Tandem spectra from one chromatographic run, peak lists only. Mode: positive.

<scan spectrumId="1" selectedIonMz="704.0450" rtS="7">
<mzs>602.0150 644.0089 645.0109 646.0096</mzs>
<intensities>11 100 9 6</intensities>
</scan>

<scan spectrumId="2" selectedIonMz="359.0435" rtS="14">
<mzs>126.9744 132.0028 134.0191 146.0191 160.0363 175.0450 189.0602 199.9908 204.0249 226.0054 243.0338 255.0323 257.0487 269.0489 270.0510 271.0620 283.0283 287.0605 301.0387 302.0425 315.0534 359.0442</mzs>
<intensities>6 21 4 13 6 6 6 36 23 9 6 22 18 100 10 4 4 7 36 4 10 64</intensities>
</scan>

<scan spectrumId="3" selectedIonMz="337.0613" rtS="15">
<mzs>96.9228 132.0034 138.0525 146.0192 160.0343 164.0283 175.0466 178.0086 189.0607 203.0765 204.0245 205.0273 217.0559 221.0507 221.0873 233.0513 235.0669 247.0669 261.0458 279.0566 280.0603 337.0618</mzs>
<intensities>4 36 12 24 6 5 16 20 5 32 62 4 7 8 6 20 7 7 9 62 6 100</intensities>
</scan>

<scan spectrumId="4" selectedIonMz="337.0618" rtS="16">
<mzs>103.9859 132.0036 134.0192 138.0527 146.0192 160.0340 164.0301 175.0459 178.0090 182.0448 189.0606 203.0768 204.0245 217.0559 221.0515 233.0514 235.0693 247.0660 261.0467 279.0570 280.0582 337.0622</mzs>
<intensities>6 52 6 14 36 11 5 25 28 5 7 34 69 12 12 19 8 7 14 69 9 100</intensities>
</scan>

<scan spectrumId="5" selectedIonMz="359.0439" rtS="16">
<mzs>126.9747 132.0034 134.0196 138.0526 146.0191 160.0336 175.0449 178.0087 189.0631 199.9902 204.0242 226.0065 243.0332 255.0316 257.0486 269.0483 270.0519 283.0308 287.0580 301.0369 315.0539 359.0428</mzs>
<intensities>8 30 4 8 13 7 7 5 5 33 27 8 8 19 13 100 12 4 6 31 7 51</intensities>
</scan>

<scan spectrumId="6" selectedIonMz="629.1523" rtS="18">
<mzs>204.0243 315.0796 337.0620 338.0643 339.0658</mzs>
<intensities>3 10 100 12 2</intensities>
</scan>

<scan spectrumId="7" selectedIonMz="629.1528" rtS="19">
<mzs>204.0259 279.0592 293.0991 315.0819 337.0624 338.0652</mzs>
<intensities>3 3 2 13 100 14</intensities>
</scan>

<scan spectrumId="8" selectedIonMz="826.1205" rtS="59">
<mzs>146.0613 188.0712 189.0753 205.0980 540.0015 622.0276 623.0266 624.0352 644.0101</mzs>
<intensities>2 33 4 15 3 100 12 2 2</intensities>
</scan>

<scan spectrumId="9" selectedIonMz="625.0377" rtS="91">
<mzs>393.9720 475.9945 477.9887 540.0073 558.0173 622.0287 623.0313</mzs>
<intensities>2 2 5 11 4 100 18</intensities>
</scan>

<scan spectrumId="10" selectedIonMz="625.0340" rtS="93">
<mzs>393.9714 475.9940 477.9892 540.0061 558.0178 622.0289 623.0316</mzs>
<intensities>3 2 5 10 3 100 18</intensities>
</scan>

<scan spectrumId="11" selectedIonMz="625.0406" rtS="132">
<mzs>393.9710 455.9886 475.9930 477.9890 540.0069 558.0169 622.0286 623.0310</mzs>
<intensities>2 2 2 4 11 4 100 18</intensities>
</scan>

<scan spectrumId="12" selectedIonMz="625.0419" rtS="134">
<mzs>393.9711 475.9930 477.9904 540.0065 558.0178 622.0289 623.0317</mzs>
<intensities>3 2 4 11 4 100 19</intensities>
</scan>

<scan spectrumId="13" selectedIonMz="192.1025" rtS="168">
<mzs>84.9593 106.0637 107.0505 107.0740 108.0817 109.0842 134.0600 135.0452 136.0474 149.0833 150.0907 151.0945 181.0737 192.1020</mzs>
<intensities>9 6 38 20 38 5 40 35 7 19 55 10 25 100</intensities>
</scan>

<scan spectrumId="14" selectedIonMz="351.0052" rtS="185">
<mzs>190.1232 349.1843</mzs>
<intensities>25 100</intensities>
</scan>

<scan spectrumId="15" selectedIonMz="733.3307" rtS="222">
<mzs>120.0816 159.0765 175.0698 175.1190 185.0562 187.0715 203.0664 242.0761 260.0894 302.0959 341.1063 359.1206 388.2252 389.1336 445.2511 446.2576 574.2943 575.2923 645.3298 646.3312 647.3409 708.2410</mzs>
<intensities>13 16 36 25 46 49 20 51 23 16 16 18 13 24 91 21 56 23 100 43 13 16</intensities>
</scan>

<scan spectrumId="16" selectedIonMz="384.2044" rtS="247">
<mzs>102.0949 140.0732 210.9408 317.0107 384.2039</mzs>
<intensities>9 10 9 8 100</intensities>
</scan>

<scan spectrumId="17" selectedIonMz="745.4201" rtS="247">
<mzs>133.0907 745.4213</mzs>
<intensities>3 100</intensities>
</scan>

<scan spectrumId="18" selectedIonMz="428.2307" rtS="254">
<mzs>133.0850 403.2090 425.2241 425.7284 428.2310</mzs>
<intensities>9 5 5 10 100</intensities>
</scan>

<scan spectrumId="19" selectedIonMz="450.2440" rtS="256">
<mzs>89.0600 133.0866 144.0764 223.1004 304.1927 447.2366 447.7347 448.2353 450.2426</mzs>
<intensities>7 7 3 3 4 9 4 3 100</intensities>
</scan>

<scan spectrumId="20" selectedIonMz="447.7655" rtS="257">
<mzs>177.1117 187.0987 251.0779 309.1287</mzs>
<intensities>100 58 56 59</intensities>
</scan>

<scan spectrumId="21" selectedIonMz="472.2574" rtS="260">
<mzs>133.0860 290.2114 469.2475 469.7457 472.2586</mzs>
<intensities>4 5 11 6 100</intensities>
</scan>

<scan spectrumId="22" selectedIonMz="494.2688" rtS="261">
<mzs>89.0590 166.0921 491.2548 491.7626 492.2958 494.2688</mzs>
<intensities>4 3 3 4 12 100</intensities>
</scan>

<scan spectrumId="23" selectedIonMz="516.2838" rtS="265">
<mzs>133.0862 144.0771 166.0907 262.1285 513.2733 513.7697 514.3314 516.2822</mzs>
<intensities>6 3 3 2 8 4 3 100</intensities>
</scan>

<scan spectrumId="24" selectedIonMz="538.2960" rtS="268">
<mzs>89.0603 337.0967 535.7915 538.2959</mzs>
<intensities>5 5 7 100</intensities>
</scan>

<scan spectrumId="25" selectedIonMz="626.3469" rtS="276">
<mzs>331.9540 413.9814 476.9977 477.9909 478.9936 540.0052 541.0062 542.0096 559.0156 622.0292 623.0309 624.0358 626.3475</mzs>
<intensities>3 2 3 3 5 2 12 3 4 4 100 30 18</intensities>
</scan>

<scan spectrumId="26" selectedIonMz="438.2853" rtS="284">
<mzs>204.1776 217.0841 274.2157 275.2184 290.2079 292.2272 293.2318 401.9904 420.2806 436.2673 438.2856</mzs>
<intensities>5 4 86 10 4 27 5 4 5 11 100</intensities>
</scan>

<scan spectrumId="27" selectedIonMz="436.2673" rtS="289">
<mzs>80.9496 272.1982 274.2126 290.2111 291.2096 292.2237 418.2549 420.2672 434.2493 436.2689</mzs>
<intensities>5 5 14 97 25 14 13 5 7 100</intensities>
</scan>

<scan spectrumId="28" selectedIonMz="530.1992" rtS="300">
<mzs>136.9210 142.9386 154.9323 164.9200 172.9415 177.9461 190.9512 195.9568 222.8787 224.8722 271.2017 327.1567 363.1864 407.1196 408.1233 425.1308 426.1200 443.1437 444.1438 445.1379 461.1492 528.2740</mzs>
<intensities>26 8 37 19 12 10 6 17 7 10 5 12 8 36 8 51 7 100 26 13 9 6</intensities>
</scan>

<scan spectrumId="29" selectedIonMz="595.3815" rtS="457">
<mzs>593.3162 595.3822</mzs>
<intensities>5 100</intensities>
</scan>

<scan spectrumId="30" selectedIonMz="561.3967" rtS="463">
<mzs>80.9481 559.3776 561.3979</mzs>
<intensities>4 3 100</intensities>
</scan>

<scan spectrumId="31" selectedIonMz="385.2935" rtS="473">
<mzs>80.9502 225.0481 297.2813 324.3314 385.2920</mzs>
<intensities>6 5 6 13 100</intensities>
</scan>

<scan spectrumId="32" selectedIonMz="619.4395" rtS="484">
<mzs>269.9368 274.9313 289.9435 290.9261 331.9533 333.9508 351.9626 353.9585 373.9667 393.9706 395.9698 413.9762 415.9736 455.9865 457.9804 475.9944 477.9898 540.0060 541.0093 558.0169 559.0228 619.4399</mzs>
<intensities>5 5 6 5 13 4 11 4 4 18 4 17 15 21 6 18 41 100 9 34 4 46</intensities>
</scan>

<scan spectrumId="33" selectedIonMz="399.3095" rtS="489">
<mzs>117.9613 209.0802 283.2676 311.2932 399.3082</mzs>
<intensities>4 3 3 12 100</intensities>
</scan>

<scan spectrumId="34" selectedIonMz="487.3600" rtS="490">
<mzs>82.9476 263.0490 281.0486 319.1097 320.1133 375.1730 376.1753 377.1804 393.1779 431.2372 432.2404 487.3611</mzs>
<intensities>2 29 2 66 18 100 27 4 2 7 3 10</intensities>
</scan>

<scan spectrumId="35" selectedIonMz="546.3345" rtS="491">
<mzs>263.0432 319.1123 320.1133 375.1734 376.1734 431.2353 432.2356 487.3015 488.3022 509.2819 528.4781</mzs>
<intensities>5 27 10 100 31 35 11 10 6 47 6</intensities>
</scan>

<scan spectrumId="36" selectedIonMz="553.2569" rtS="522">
<mzs>80.9483 298.3467 311.2920 550.6287 551.3669 551.6318 553.2557</mzs>
<intensities>5 3 3 100 3 59 29</intensities>
</scan>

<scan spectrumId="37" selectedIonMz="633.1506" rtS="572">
<mzs>184.8927 223.0633 224.0671 225.0621 242.8514 266.9968 281.0478 283.0481 286.0230 299.0646 301.0586 329.1575 343.0170 355.0709 356.0735 357.0683 358.0682 360.0359 361.0318 362.0236 373.0853 633.1490</mzs>
<intensities>2 5 3 2 2 2 2 3 2 3 3 2 2 4 4 11 3 2 3 2 2 100</intensities>
</scan>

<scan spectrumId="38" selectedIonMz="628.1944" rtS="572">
<mzs>73.0476 223.0636 224.0632 225.0433 266.9988 281.0515 282.0493 285.0099 286.0145 297.0821 299.0623 300.0576 341.0191 355.0714 356.0696 357.0645 359.0285 360.0309 371.1007 372.1036 429.0859 430.0875</mzs>
<intensities>10 46 10 27 19 19 7 30 8 10 40 7 18 100 40 24 17 8 17 11 10 7</intensities>
</scan>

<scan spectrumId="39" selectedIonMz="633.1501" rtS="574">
<mzs>80.9483 184.8869 223.0636 225.0405 225.0603 242.8497 267.0009 283.2669 285.0125 287.0092 299.0638 300.0595 301.0586 355.0696 356.0733 357.0662 358.0634 361.0279 373.1020 633.1484</mzs>
<intensities>3 2 6 2 4 4 2 2 5 2 4 3 8 7 3 9 5 2 3 100</intensities>
</scan>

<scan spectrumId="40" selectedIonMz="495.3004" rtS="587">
<mzs>80.9481 121.0678 121.1027 184.8890 193.0846 197.0814 230.2480 354.8091 493.2233 493.3159 495.2992</mzs>
<intensities>5 3 3 5 3 5 3 3 2 3 100</intensities>
</scan>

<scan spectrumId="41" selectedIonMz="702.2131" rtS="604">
<mzs>73.0468 149.0458 167.0539 223.0632 224.0657 225.0428 266.9985 281.0505 285.0095 286.0120 297.0821 299.0612 300.0615 341.0177 355.0700 356.0708 357.0712 359.0278 360.0252 371.1004 429.0893 445.1223</mzs>
<intensities>7 10 13 43 7 15 11 22 22 7 12 44 10 20 100 42 17 42 8 22 23 11</intensities>
</scan>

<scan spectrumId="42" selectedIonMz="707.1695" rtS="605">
<mzs>223.0654 253.1033 281.0539 284.8130 285.0084 299.0567 329.1601 355.0707 356.0685 357.0666 358.0745 360.0291 361.0267 705.3967 707.1702</mzs>
<intensities>6 6 5 6 8 8 6 10 4 12 6 7 4 4 100</intensities>
</scan>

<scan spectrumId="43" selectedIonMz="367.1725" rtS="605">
<mzs>80.9485 121.0623 123.0413 123.0792 223.0944 307.1574</mzs>
<intensities>80 38 100 51 56 48</intensities>
</scan>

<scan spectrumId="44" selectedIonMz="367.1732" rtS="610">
<mzs>79.0561 80.9461 102.0895 123.0420 123.0798 159.1166 183.0638 209.0785 223.0920 249.1059 284.2950 285.3000</mzs>
<intensities>18 27 17 25 28 18 22 31 23 24 100 45</intensities>
</scan>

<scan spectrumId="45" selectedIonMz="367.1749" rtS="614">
<mzs>80.9488 184.8913 193.0824 209.0808 237.1107 255.1231 284.2902 324.3354</mzs>
<intensities>100 59 48 41 81 49 60 43</intensities>
</scan>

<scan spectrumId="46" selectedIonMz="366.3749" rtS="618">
<mzs>109.1000 137.0551 223.0914 237.1104 265.1419 284.2957 319.1470</mzs>
<intensities>51 57 58 70 54 100 50</intensities>
</scan>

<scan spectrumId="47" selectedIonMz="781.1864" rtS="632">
<mzs>123.0434 149.0452 223.0628 225.0459 266.9981 281.0542 282.0514 285.0118 299.0616 300.0651 301.0636 341.0184 355.0687 356.0715 357.0697 359.0236 359.0644 360.0321 361.0251 371.0981 431.0883 781.1879</mzs>
<intensities>3 4 6 4 4 3 4 6 8 5 3 3 17 8 13 5 3 6 4 6 3 100</intensities>
</scan>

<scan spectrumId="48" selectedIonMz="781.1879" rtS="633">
<mzs>73.0470 223.0628 224.0612 225.0540 285.0112 286.0130 287.0085 299.0605 300.0632 301.0587 341.0175 343.0152 355.0701 356.0711 357.0658 358.0677 359.0290 371.1002 372.0973 373.0993 430.0948 781.1860</mzs>
<intensities>3 6 4 5 3 4 3 5 3 4 3 3 10 9 15 4 3 4 4 5 3 100</intensities>
</scan>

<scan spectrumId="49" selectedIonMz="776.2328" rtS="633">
<mzs>123.0428 223.0641 225.0450 267.0001 281.0502 285.0103 286.0095 297.0809 299.0594 300.0621 341.0143 355.0704 356.0721 357.0684 359.0257 360.0279 371.1009 372.1029 373.0979 429.0899 430.0878 445.1200</mzs>
<intensities>9 37 12 17 20 16 8 11 26 8 17 100 29 26 23 9 34 12 8 20 7 13</intensities>
</scan>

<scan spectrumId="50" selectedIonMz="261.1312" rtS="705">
<mzs>161.0926 164.1133 259.1182 261.1332</mzs>
<intensities>10 5 10 100</intensities>
</scan>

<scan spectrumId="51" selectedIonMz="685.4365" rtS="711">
<mzs>123.0413 685.4362</mzs>
<intensities>1 100</intensities>
</scan>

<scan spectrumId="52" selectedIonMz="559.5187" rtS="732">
<mzs>123.0441 137.0573 181.0808 183.0648 195.0979 197.0809 207.0994 223.0972 235.0896 237.1082 253.1430 255.1184 295.1457 311.1510 323.1450 329.1602 337.1655 499.3408 557.3370 557.4232 557.4896 559.5179</mzs>
<intensities>8 5 2 3 4 6 2 3 2 3 2 3 3 3 3 2 3 3 2 3 5 100</intensities>
</scan>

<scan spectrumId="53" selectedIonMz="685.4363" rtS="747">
<mzs>123.0422 137.0594 181.0830 197.0779 209.0792 211.0945 223.0960 237.1115 253.1037 283.1151 323.1414 327.1831 329.1606 349.1656 367.1928 383.1978 397.1862 425.2148 683.3172 683.4398 683.6343 685.4357</mzs>
<intensities>15 11 10 6 6 7 8 14 16 6 6 7 6 5 7 6 7 5 6 6 7 100</intensities>
</scan>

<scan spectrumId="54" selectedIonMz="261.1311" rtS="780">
<mzs>163.0732 164.1055 189.0864 206.1170 259.1148 261.1310</mzs>
<intensities>2 2 3 2 6 100</intensities>
</scan>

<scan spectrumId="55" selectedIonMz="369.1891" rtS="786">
<mzs>80.9483 123.0424 125.0232 179.0666 181.0842 184.8883 193.0851 209.0757 237.1076 255.1187 309.1648</mzs>
<intensities>38 69 31 100 46 63 31 66 77 33 41</intensities>
</scan>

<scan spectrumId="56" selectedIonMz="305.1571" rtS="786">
<mzs>80.9490 91.0556 149.9446 212.2380 249.1106 303.1411 305.1580</mzs>
<intensities>11 6 5 6 5 16 100</intensities>
</scan>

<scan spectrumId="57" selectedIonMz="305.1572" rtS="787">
<mzs>80.9486 91.0555 167.9921 303.1409 305.1565</mzs>
<intensities>22 6 7 12 100</intensities>
</scan>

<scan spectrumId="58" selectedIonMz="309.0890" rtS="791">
<mzs>121.9669 131.9613 144.9824 186.9925 188.9926 196.9876 204.0181 210.0087 211.0045 212.0058 227.0355 228.0200 229.0162 230.0165 231.0131 238.0154 239.0112 245.0454 251.0359 268.0619 269.0627 270.0605</mzs>
<intensities>13 8 10 29 11 16 14 27 9 10 19 42 44 19 14 13 12 10 9 100 11 31</intensities>
</scan>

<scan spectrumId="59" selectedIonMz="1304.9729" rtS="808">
<mzs>681.9444 683.9510 685.9493 701.9620 702.9647 703.9610 704.9568 711.9533 712.9532 713.9563 1304.9677</mzs>
<intensities>2 23 10 100 17 38 5 15 3 9 14</intensities>
</scan>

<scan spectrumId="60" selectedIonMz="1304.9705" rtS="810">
<mzs>622.0266 683.9498 684.9517 685.9534 701.9608 702.9612 703.8849 703.9601 704.9717 711.9573 712.9545 713.9601 714.9651 1095.7368 1304.9711</mzs>
<intensities>6 32 4 12 100 21 2 43 5 21 4 6 3 2 19</intensities>
</scan>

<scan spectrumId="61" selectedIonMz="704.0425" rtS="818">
<mzs>602.0201 644.0127 645.0074</mzs>
<intensities>5 100 12</intensities>
</scan>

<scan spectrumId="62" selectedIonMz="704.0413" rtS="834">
<mzs>602.0212 644.0087 645.0094</mzs>
<intensities>7 100 10</intensities>
</scan>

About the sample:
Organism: Homo sapiens
Mass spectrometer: maXis
Preparation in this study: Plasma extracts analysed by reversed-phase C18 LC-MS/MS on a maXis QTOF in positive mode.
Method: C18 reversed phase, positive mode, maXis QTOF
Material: blood plasma
Dataset: ONR - Human-Plasma - QTOF
Keywords: human, plasma
